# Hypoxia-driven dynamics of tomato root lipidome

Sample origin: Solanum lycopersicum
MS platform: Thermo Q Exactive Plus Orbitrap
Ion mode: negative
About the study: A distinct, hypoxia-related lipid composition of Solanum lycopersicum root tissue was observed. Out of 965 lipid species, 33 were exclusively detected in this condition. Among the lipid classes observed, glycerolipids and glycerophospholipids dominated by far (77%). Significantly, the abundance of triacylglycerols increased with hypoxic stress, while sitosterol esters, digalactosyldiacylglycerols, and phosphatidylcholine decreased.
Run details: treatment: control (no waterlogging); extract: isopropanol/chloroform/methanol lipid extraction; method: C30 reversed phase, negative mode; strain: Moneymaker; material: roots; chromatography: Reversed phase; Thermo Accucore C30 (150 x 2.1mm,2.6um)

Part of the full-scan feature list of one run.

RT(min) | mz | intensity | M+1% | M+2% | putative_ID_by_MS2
11.39 | 226.9781 | 5.1e5 | 4 | - |
11.58 | 132.9222 | 6.7e5 | - | - |
11.67 | 788.5452 | 7.5e5 | 49 | - | PC 33:2, C41H78NO8P [M+HCOO]-
11.68 | 826.5607 | 1.2e7 | 52 | 14 |
11.71 | 800.5452 | 3.3e6 | 45 | 12 | PC 34:3, C42H78NO8P [M+HCOO]-
11.74 | 833.5187 | 8.0e6 | 49 | 14 | PI 34:2, C43H79O13P [M-H]-
11.75 | 821.5427 | 7.9e5 | 45 | 16 |
11.75 | 132.9222 | 6.4e5 | - | - |
11.81 | 112.9842 | 1.0e7 | - | - |
11.87 | 810.5296 | 1.4e6 | 47 | 13 |
11.87 | 695.4660 | 9.6e5 | 44 | 10 | PA 36:4, C39H69O8P [M-H]-
11.87 | 100.9321 | 6.0e5 | - | - |
11.90 | 112.9842 | 1.4e7 | - | - |
11.90 | 100.9321 | 6.6e5 | - | - |
11.91 | 772.5583 | 1.7e6 | 46 | 13 | C42H78NO11-
11.93 | 116.9271 | 1.7e6 | - | - |
12.00 | 383.3532 | 7.3e5 | 30 | 4 |
12.04 | 116.9271 | 1.4e6 | - | - |
12.04 | 100.9321 | 5.9e5 | - | - |
12.13 | 116.9271 | 1.3e6 | - | - |
12.18 | 738.5082 | 1.2e7 | 46 | 12 | PE 36:4, C41H74NO8P [M-H]-
12.22 | 712.4924 | 4.4e6 | 45 | 10 | PE 34:3, C39H72NO8P [M-H]-
12.23 | 745.5026 | 3.6e6 | 44 | 11 | PG 34:2, C40H75O10P [M-H]-
12.24 | 116.9271 | 1.4e6 | - | - |
12.28 | 782.6380 | 5.7e5 | 47 | 14 |
12.35 | 753.5418 | 5.4e5 | 45 | 12 |
12.36 | 840.5762 | 9.7e5 | 54 | 15 |
12.37 | 116.9271 | 1.8e6 | - | - |
12.40 | 815.5642 | 9.1e5 | - | - |
12.43 | 847.5342 | 3.2e6 | 48 | 15 | PI 35:2, C44H81O13P [M-H]-
12.43 | 814.5607 | 1.9e6 | - | - | PC 35:3, C43H80NO8P [M+HCOO]-
12.49 | 700.4925 | 8.3e5 | 42 | 9 | PE 33:2, C38H72NO8P [M-H]-
12.50 | 116.9271 | 2.6e6 | - | - |
12.58 | 212.9103 | 5.7e5 | - | - |
12.58 | 113.9875 | 5.2e5 | - | - |
12.63 | 112.9842 | 2.3e7 | - | - |
12.63 | 158.9744 | 6.5e6 | 3 | 3 |
12.63 | 115.9193 | 6.3e6 | - | - |
12.63 | 144.9222 | 5.6e6 | - | - |
12.63 | 116.9271 | 3.5e6 | 0 | 1 |
12.63 | 145.9224 | 6.6e5 | 13 | - |
12.65 | 740.5467 | 2.0e6 | 41 | 12 |
12.66 | 159.9745 | 7.4e5 | 10 | - |
12.68 | 116.9195 | 7.4e5 | - | - |
12.69 | 132.9222 | 2.1e6 | - | - |
12.70 | 100.9321 | 1.3e6 | - | - |
12.70 | 189.9203 | 7.9e5 | - | - |
12.74 | 726.5082 | 1.1e6 | 43 | 12 | C40H74NO8P [M-H]-
12.94 | 759.5184 | 7.9e5 | 49 | 14 | PG 35:2, C41H77O10P [M-H]-
12.96 | 802.5606 | 1.1e7 | 48 | 13 |
13.02 | 823.5580 | 6.8e5 | 53 | 14 |
13.07 | 961.6107 | 5.9e5 | 55 | 18 |
13.10 | 112.9841 | 1.2e7 | - | - |
13.12 | 786.5293 | 1.3e6 | 48 | 13 |
13.13 | 112.9841 | 1.3e7 | 2 | - |
13.16 | 112.9841 | 1.5e7 | 2 | - |
13.17 | 828.5763 | 2.6e6 | 48 | 15 |
13.20 | 158.9744 | 2.3e6 | - | - |
13.21 | 643.5261 | 2.5e6 | 39 | 8 |
13.21 | 116.9271 | 1.3e6 | - | - |
13.22 | 575.5385 | 7.4e6 | 36 | 7 |
13.24 | 112.9842 | 1.6e7 | 2 | - |
13.26 | 671.4660 | 9.5e5 | - | - |
13.26 | 689.5161 | 6.9e5 | 55 | 15 |
13.27 | 116.9271 | 1.7e6 | - | - |
13.31 | 116.9271 | 1.5e6 | - | - |
13.42 | 100.9321 | 5.9e5 | - | - |
13.51 | 721.5027 | 9.1e5 | 41 | 10 | PG 32:0, C38H75O10P [M-H]-
13.52 | 714.5082 | 1.8e7 | 43 | 11 | PE 34:2, C39H74NO8P [M-H]-
13.64 | 116.9271 | 1.2e6 | - | - |
13.67 | 740.5239 | 1.3e6 | 47 | - | PE 36:3, C41H76NO8P [M-H]-
13.68 | 816.5763 | 4.6e6 | - | - | PC 35:2, C43H82NO8P [M+HCOO]-
13.70 | 817.5797 | 2.3e6 | 28 | 6 |
13.77 | 116.9271 | 1.3e6 | - | - |
13.81 | 116.9271 | 1.6e6 | - | - |
13.83 | 100.9321 | 6.0e5 | - | - |
13.92 | 842.5920 | 7.1e5 | 53 | 16 |
13.94 | 116.9271 | 2.2e6 | - | - |
13.97 | 709.5521 | 1.4e6 | 42 | 10 |
14.02 | 100.9322 | 1.0e6 | - | - |
14.03 | 116.9271 | 3.0e6 | - | - |
14.03 | 116.9195 | 6.1e5 | - | - |
14.11 | 100.9322 | 9.4e5 | - | - |
14.13 | 116.9195 | 5.3e5 | - | - |
14.26 | 728.5239 | 6.8e6 | 44 | 11 | PE 35:2, C40H76NO8P [M-H]-
14.34 | 740.5240 | 6.8e5 | 42 | 11 | PE 36:3, C41H76NO8P [M-H]-
14.35 | 116.9195 | 5.8e5 | - | - |
14.36 | 100.9322 | 1.0e6 | - | - |
14.41 | 113.9875 | 5.3e5 | - | - |
14.54 | 804.5764 | 2.2e6 | 48 | 14 |
14.67 | 112.9842 | 2.4e7 | - | - |
14.72 | 113.9875 | 5.5e5 | - | - |
14.76 | 433.3686 | 1.4e6 | 31 | 6 |
14.76 | 830.5921 | 1.0e6 | 48 | 16 | PC 36:2, C44H84NO8P [M+HCOO]-
14.87 | 116.9271 | 4.5e6 | - | - |
14.87 | 159.9746 | 7.8e5 | 9 | - |
14.87 | 226.9781 | 6.0e5 | - | - |
14.88 | 115.9193 | 7.9e6 | 0 | 7 |
14.88 | 158.9744 | 6.5e6 | 3 | 1 |
14.88 | 132.9222 | 2.7e6 | 0 | 3 |
14.88 | 145.9225 | 8.9e5 | - | - |
14.88 | 116.9195 | 8.7e5 | 8 | - |
14.88 | 117.9350 | 6.2e5 | - | - |
14.90 | 144.9222 | 7.8e6 | 1 | 2 |
14.90 | 100.9321 | 1.7e6 | - | - |
14.90 | 212.9103 | 9.7e5 | - | - |
14.97 | 113.9875 | 5.1e5 | - | - |
15.04 | 113.9875 | 5.5e5 | - | - |
15.10 | 716.5239 | 1.1e6 | 43 | 11 | PE 34:1, C39H76NO8P [M-H]-
15.16 | 830.5920 | 2.4e6 | 50 | 15 | PC 36:2, C44H84NO8P [M+HCOO]-
15.30 | 818.5920 | 8.1e5 | 45 | 14 |
15.35 | 100.9321 | 1.0e6 | - | - |
15.37 | 116.9197 | 6.8e5 | - | - |
15.41 | 100.9321 | 1.3e6 | - | - |
15.49 | 113.9875 | 5.3e5 | - | - |
15.53 | 116.9195 | 8.1e5 | - | - |
15.54 | 100.9321 | 1.7e6 | - | - |
15.63 | 112.9842 | 2.4e7 | - | - |
15.72 | 742.5396 | 3.1e6 | 45 | 12 |
15.72 | 100.9322 | 1.1e6 | - | - |
15.80 | 100.9322 | 1.5e6 | - | - |
15.84 | 116.9195 | 1.0e6 | - | - |
15.84 | 117.9350 | 6.7e5 | - | - |
15.93 | 100.9322 | 1.9e6 | - | - |
15.96 | 118.9239 | 5.3e5 | - | - |
15.99 | 100.9321 | 1.8e6 | - | - |
16.06 | 100.9322 | 1.9e6 | - | - |
16.21 | 113.9875 | 5.3e5 | - | - |
16.22 | 814.5608 | 7.1e5 | 51 | - | C44H82NO10P [M-H]-
16.31 | 100.9322 | 2.3e6 | - | - |
16.32 | 116.9271 | 6.0e6 | - | - |
16.32 | 117.9350 | 7.7e5 | - | - |
16.36 | 144.9222 | 1.1e7 | - | - |
16.36 | 189.9203 | 1.2e6 | - | - |
16.36 | 258.9008 | 6.0e5 | - | - |
16.37 | 132.9222 | 3.6e6 | - | - |
16.37 | 212.9103 | 1.6e6 | - | - |
16.37 | 116.9195 | 1.2e6 | - | - |
16.37 | 145.9225 | 1.2e6 | 10 | - |
16.38 | 113.9249 | 5.2e5 | - | - |
16.43 | 118.9228 | 7.7e5 | - | - |
16.52 | 118.9241 | 6.7e5 | - | - |
16.53 | 115.9193 | 1.1e7 | 0 | 6 |
16.53 | 100.9322 | 2.2e6 | - | - |
16.60 | 768.5552 | 6.0e5 | 52 | 15 | PE 38:3, C43H80NO8P [M-H]-
16.60 | 113.9875 | 5.2e5 | - | - |
16.61 | 142.9278 | 5.5e5 | - | - |
16.65 | 100.9322 | 2.1e6 | - | - |
16.65 | 116.9195 | 1.2e6 | - | - |
16.69 | 116.9195 | 1.1e6 | - | - |
16.75 | 100.9322 | 1.9e6 | - | - |
16.78 | 118.9241 | 5.5e5 | - | - |
16.85 | 113.9875 | 5.4e5 | - | - |
16.89 | 100.9321 | 1.6e6 | - | - |
16.94 | 860.6471 | 6.3e5 | 54 | 17 | C47H90NO12-
16.95 | 134.8934 | 5.6e5 | - | - |
17.03 | 100.9321 | 1.6e6 | - | - |
17.04 | 113.9875 | 5.4e5 | - | - |
17.12 | 116.9197 | 8.2e5 | - | - |
17.14 | 100.9322 | 2.0e6 | - | - |
17.14 | 113.9875 | 5.9e5 | - | - |
17.14 | 840.5761 | 5.2e5 | 53 | - | C46H84NO10P [M-H]-
17.19 | 100.9322 | 2.1e6 | - | - |
17.19 | 116.9195 | 1.1e6 | - | - |
17.25 | 117.9350 | 8.0e5 | - | - |
17.35 | 113.9875 | 5.5e5 | - | - |
17.40 | 116.9197 | 6.4e5 | - | - |
17.41 | 112.9842 | 2.5e7 | 2 | - |
17.46 | 113.9875 | 5.5e5 | - | - |
17.56 | 113.9875 | 5.5e5 | - | - |
17.68 | 651.5361 | 6.8e5 | 45 | 12 |
17.77 | 113.9875 | 5.5e5 | - | - |
17.82 | 100.9321 | 1.8e6 | - | - |
17.82 | 113.9875 | 5.6e5 | - | - |
17.96 | 113.9875 | 5.3e5 | - | - |
17.99 | 112.9842 | 2.5e7 | 2 | - |
18.02 | 770.5707 | 2.3e6 | 46 | 12 |
18.07 | 100.9321 | 1.6e6 | - | - |
18.17 | 117.9350 | 7.4e5 | - | - |
18.18 | 144.9222 | 9.2e6 | - | - |
18.18 | 116.9195 | 1.1e6 | - | - |
18.18 | 118.9228 | 6.6e5 | - | - |
18.23 | 100.9321 | 2.0e6 | - | - |
18.43 | 113.9875 | 5.8e5 | - | - |
18.44 | 100.9321 | 1.7e6 | - | - |
18.47 | 113.9875 | 5.8e5 | - | - |
18.49 | 842.5918 | 1.3e6 | 51 | 15 | C46H86NO10P [M-H]-
18.57 | 113.9875 | 5.9e5 | - | - |
18.69 | 226.9781 | 9.8e5 | - | - |
18.69 | 118.9238 | 5.8e5 | - | - |
18.77 | 100.9322 | 1.8e6 | - | - |
18.85 | 100.9322 | 2.0e6 | - | - |
18.92 | 796.5865 | 1.2e6 | 52 | 13 | PE 40:3, C45H84NO8P [M-H]-
18.93 | 100.9322 | 2.0e6 | - | - |
19.07 | 113.9875 | 5.4e5 | - | - |
19.13 | 113.9875 | 5.9e5 | - | - |
19.15 | 784.5865 | 1.2e6 | 47 | 14 | PE 39:2, C44H84NO8P [M-H]-
19.15 | 116.9198 | 9.7e5 | - | - |
19.23 | 100.9322 | 1.9e6 | - | - |
19.24 | 750.5868 | 1.7e6 | 42 | 11 |
